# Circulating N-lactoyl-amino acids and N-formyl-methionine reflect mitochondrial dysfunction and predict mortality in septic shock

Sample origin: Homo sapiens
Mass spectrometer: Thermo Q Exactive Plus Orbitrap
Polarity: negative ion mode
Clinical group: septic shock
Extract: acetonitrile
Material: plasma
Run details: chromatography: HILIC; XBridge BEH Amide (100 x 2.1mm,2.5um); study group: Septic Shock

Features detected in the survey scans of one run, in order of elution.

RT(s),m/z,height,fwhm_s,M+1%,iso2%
237,99.046,1.2e6,6,-,-
237,299.077,9.8e5,7,14,-
237,261.088,7.1e5,9,16,-
237,327.065,5.4e5,15,13,-
237,325.050,4.3e5,23,15,-
237,85.030,3.9e5,23,-,-
237,83.050,2.2e5,6,-,-
237,184.062,2.1e5,12,-,-
237,207.008,1.8e5,6,-,-
237,325.081,1.5e5,7,-,-
237,189.113,1.3e5,5,-,-
237,361.027,1.3e5,11,-,-
237,235.073,1.1e5,9,-,-
237,513.270,1.0e5,6,-,-
237,354.120,9.5e4,5,-,-
237,269.051,8.6e4,9,-,-
237,109.041,8.0e4,15,-,-
237,326.760,7.3e4,13,-,-
237,102.064,6.5e4,10,-,-
237,445.184,5.9e4,7,-,-
237,132.868,5.9e4,10,-,-
238,323.127,2.1e5,7,-,-
238,236.057,1.8e5,6,-,-
238,291.182,1.2e5,6,-,-
238,119.947,1.2e5,15,-,-
238,118.918,1.1e5,7,-,-
238,441.213,1.1e5,5,-,-
238,196.038,9.3e4,6,-,-
238,347.171,8.7e4,6,-,-
238,535.219,7.6e4,5,-,-
238,232.119,6.7e4,5,-,-
239,227.129,6.0e5,7,11,-
239,97.041,3.2e5,23,-,-
239,287.150,3.1e5,6,-,-
239,156.991,2.8e5,22,-,-
239,552.130,2.5e5,7,-,-
239,215.068,1.7e5,9,-,-
239,316.070,8.4e4,7,-,-
241,230.997,1.0e6,6,-,-
241,83.025,9.0e5,25,-,-
